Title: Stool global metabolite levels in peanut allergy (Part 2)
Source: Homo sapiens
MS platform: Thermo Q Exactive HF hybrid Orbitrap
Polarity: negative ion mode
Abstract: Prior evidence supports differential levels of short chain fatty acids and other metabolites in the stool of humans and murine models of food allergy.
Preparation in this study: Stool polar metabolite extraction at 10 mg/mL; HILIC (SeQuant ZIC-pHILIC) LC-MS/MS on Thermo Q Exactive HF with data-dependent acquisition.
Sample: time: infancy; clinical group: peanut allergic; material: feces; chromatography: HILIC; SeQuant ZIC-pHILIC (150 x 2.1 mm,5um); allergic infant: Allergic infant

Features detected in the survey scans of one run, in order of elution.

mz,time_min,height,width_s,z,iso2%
93.0004,10.03,5.0e4,37,-,-
283.1035,10.03,4.8e4,17,-,-
178.0435,10.03,4.4e4,17,-,-
85.0284,10.05,1.5e5,32,-,-
239.0050,10.05,1.1e5,24,-,-
216.0985,10.05,1.0e5,16,-,-
160.0609,10.05,8.8e4,15,-,-
111.0078,10.05,8.8e4,6,-,-
335.0981,10.05,8.2e4,17,-,-
292.1038,10.05,7.6e4,19,-,-
140.0347,10.05,6.3e4,19,-,-
131.0342,10.05,5.9e4,17,-,-
306.1196,10.05,4.9e4,20,-,-
258.1090,10.05,4.5e4,11,-,-
93.0179,10.05,4.4e4,24,-,-
212.0673,10.08,2.8e5,14,1,-
161.0450,10.08,2.7e5,9,-,-
400.1456,10.08,2.0e5,11,1,-
123.9012,10.08,8.9e4,8,-,-
229.1302,10.08,8.6e4,16,-,-
131.0706,10.08,8.3e4,32,-,-
89.0386,10.08,8.1e4,14,-,-
129.0549,10.08,5.8e4,23,-,-
152.0346,10.08,5.2e4,20,-,-
210.0742,10.08,4.9e4,11,-,-
489.1458,10.08,4.6e4,16,-,-
371.1192,10.11,3.3e5,14,1,-
171.0655,10.11,7.8e4,29,-,-
111.0192,10.11,7.3e4,29,-,-
562.1989,10.11,7.0e4,14,-,-
315.0931,10.11,6.8e4,11,-,-
347.1086,10.11,6.0e4,15,-,-
190.3658,10.11,5.4e4,19,-,-
324.1016,10.11,4.7e4,15,-,-
94.9963,10.11,4.4e4,49,-,-
190.0715,10.13,1.9e5,14,-,-
111.0079,10.13,1.3e5,14,-,-
268.0687,10.13,1.0e5,15,-,-
311.0984,10.13,8.7e4,21,-,-
178.4881,10.13,6.7e4,15,-,-
246.1093,10.13,6.4e4,12,-,-
179.6257,10.13,6.1e4,15,-,-
198.0513,10.13,5.8e4,12,-,-
117.0743,10.13,5.7e4,20,-,-
179.0999,10.16,3.2e5,13,1,-
95.9790,10.16,7.4e4,42,-,-
130.0218,10.16,7.0e4,6,-,-
103.0581,10.16,5.6e4,15,-,-
144.0475,10.16,4.6e4,11,-,-
352.0928,10.19,1.0e5,15,-,-
503.1620,10.19,6.7e4,17,-,-
171.1385,10.19,6.5e4,75,-,-
115.0391,10.19,4.8e4,12,-,-
263.0384,10.19,4.5e4,15,-,-
125.8996,10.19,4.4e4,27,-,-
289.1040,10.21,2.7e5,15,-,-
366.1083,10.21,1.1e5,14,-,-
189.0398,10.21,9.2e4,15,-,-
335.0620,10.21,6.7e4,11,-,-
215.0323,10.21,6.7e4,12,-,-
272.0777,10.21,4.8e4,17,-,-
258.0728,10.21,4.7e4,17,-,-
381.1016,10.21,4.3e4,9,-,-
259.0936,10.23,1.3e5,12,-,-
246.0981,10.23,1.2e5,13,-,-
158.0817,10.23,9.5e4,16,-,-
201.0765,10.23,9.5e4,14,-,-
319.1142,10.23,8.1e4,16,-,-
368.1198,10.23,7.5e4,10,-,-
242.0516,10.23,7.5e4,17,-,-
318.0830,10.23,7.4e4,9,-,-
89.0079,10.23,7.0e4,22,-,-
242.0125,10.23,5.8e4,9,-,-
234.0618,10.23,5.5e4,19,-,-
266.0160,10.23,5.1e4,13,-,-
128.0345,10.25,1.1e5,24,-,-
131.0707,10.25,8.2e4,18,-,-
216.0330,10.25,6.5e4,17,-,-
166.0615,10.25,5.1e4,13,-,-
132.8670,10.25,4.9e4,18,-,-
448.1226,10.25,4.9e4,15,-,-
91.0389,10.25,4.7e4,22,-,-
309.0826,10.25,4.4e4,15,-,-
94.0288,10.28,1.5e5,22,-,-
202.1228,10.28,1.5e5,10,-,-
100.5313,10.28,1.3e5,11,-,-
300.0726,10.28,1.0e5,18,-,-
456.1359,10.28,7.9e4,14,-,-
117.0549,10.28,7.9e4,48,-,-
216.0870,10.28,5.3e4,17,-,-
224.0535,10.28,5.3e4,10,-,-
181.0503,10.28,4.6e4,25,-,-
152.0348,10.28,4.4e4,28,-,-
212.0560,10.28,4.3e4,10,-,-
201.1242,10.30,2.6e5,14,1,-
101.0598,10.30,1.7e5,21,-,-
470.1516,10.30,1.4e5,13,1,-
313.1405,10.30,1.3e5,13,1,-
326.0648,10.30,1.2e5,13,-,-
115.0755,10.30,9.0e4,60,-,-
312.0702,10.30,7.5e4,10,-,-
321.0823,10.30,5.5e4,22,-,-
92.0206,10.30,5.3e4,23,-,-
156.0658,10.30,5.2e4,14,-,-
231.0983,10.30,4.6e4,14,-,-
230.0668,10.33,2.6e5,18,-,-
297.0827,10.33,2.5e5,16,1,-
145.0612,10.33,2.4e5,13,-,-
264.0548,10.33,1.8e5,13,-,-
232.0824,10.33,1.6e5,19,1,-
191.0193,10.33,1.2e5,25,-,-
201.0513,10.33,1.1e5,15,-,-
85.0285,10.33,9.6e4,12,-,-
280.1037,10.33,9.6e4,21,-,-
369.1209,10.33,9.0e4,13,-,-
202.1246,10.33,7.9e4,10,-,-
184.0611,10.33,7.4e4,18,-,-
166.0620,10.33,6.3e4,7,-,-
358.1256,10.33,6.0e4,18,-,-
274.1048,10.33,5.2e4,15,-,-
137.9900,10.33,5.1e4,15,-,-
245.1140,10.35,1.6e5,21,1,-
143.1070,10.35,1.2e5,38,-,-
361.1354,10.35,7.8e4,12,-,-
256.0825,10.35,5.8e4,21,-,-
137.9893,10.35,5.6e4,16,-,-
169.0249,10.35,4.7e4,12,-,-
217.0481,10.38,1.8e5,13,-,-
219.0450,10.38,7.4e4,9,-,-
143.0402,10.38,6.3e4,20,-,-
130.0220,10.38,5.0e4,4,-,-
96.9762,10.38,4.7e4,16,-,-
241.1305,10.40,9.6e4,16,-,-
599.1946,10.40,7.5e4,10,1,-
355.1054,10.40,5.8e4,25,-,-
111.0079,10.40,5.4e4,9,-,-
187.1085,10.40,5.3e4,15,-,-
347.1192,10.40,5.3e4,19,-,-
214.0717,10.40,4.5e4,23,-,-
189.0764,10.42,1.9e5,15,-,-
257.0778,10.42,1.3e5,16,-,-
246.0617,10.42,1.1e5,16,-,-
488.1619,10.42,7.1e4,15,-,-
129.0550,10.42,5.7e4,7,-,-
181.1158,10.42,5.5e4,9,-,-
117.0185,10.42,5.4e4,35,-,-
204.0331,10.42,4.8e4,13,-,-
96.9765,10.42,4.4e4,17,-,-
115.0027,10.45,1.4e5,12,-,-
146.0453,10.45,1.1e5,16,-,-
203.0530,10.45,7.2e4,15,-,-
170.0454,10.45,6.1e4,10,-,-
115.0392,10.45,5.3e4,13,-,-
89.0086,10.45,5.2e4,9,-,-
125.8985,10.45,4.6e4,8,-,-
117.0742,10.45,4.6e4,20,-,-
87.0077,10.48,1.3e5,9,-,-
245.0777,10.48,1.1e5,17,-,-
123.9013,10.48,9.3e4,26,-,-
131.0706,10.48,7.6e4,41,-,-
285.0841,10.48,7.6e4,13,-,-
195.0870,10.48,6.9e4,16,-,-
474.1459,10.48,6.1e4,10,-,-
516.1566,10.48,5.2e4,11,-,-
490.1783,10.48,5.0e4,11,-,-
74.9896,10.48,5.0e4,45,-,-
371.0944,10.48,4.7e4,9,-,-
143.0343,10.48,4.7e4,20,-,-
131.0342,10.48,4.7e4,28,-,-
180.0664,10.48,4.6e4,20,-,-
359.1713,10.48,4.4e4,13,-,-
193.0350,10.50,3.4e5,16,1,-
121.0287,10.50,1.1e5,20,-,-
244.0671,10.50,8.2e4,22,-,-
118.0174,10.50,5.5e4,9,-,-
129.0550,10.50,5.0e4,10,-,-
260.0775,10.50,4.7e4,19,-,-
131.0899,10.50,4.4e4,7,-,-
303.0392,10.53,2.0e5,13,-,-
255.0543,10.53,1.8e5,13,-,-
318.1305,10.53,6.0e4,24,-,-
103.0391,10.53,5.9e4,14,-,-
117.0549,10.53,5.6e4,16,-,-
91.0390,10.53,4.5e4,11,-,-
287.0772,10.55,2.1e5,16,-,-
310.1143,10.55,1.3e5,15,-,-
483.1466,10.55,6.3e4,11,-,-
74.9926,10.55,5.3e4,27,-,-
205.0349,10.57,2.4e5,14,1,-
101.0598,10.57,2.4e5,27,-,-
340.1510,10.57,1.8e5,19,1,-
308.1950,10.57,1.3e5,16,-,-
115.0029,10.57,1.1e5,14,-,-
307.9991,10.57,9.6e4,15,-,-
414.1264,10.57,6.5e4,18,-,-
356.1197,10.60,1.2e5,11,1,-
384.1513,10.60,7.6e4,17,-,-
349.1436,10.60,4.5e4,16,-,-
354.1040,10.62,1.0e5,17,-,-
292.0497,10.62,7.7e4,14,-,-
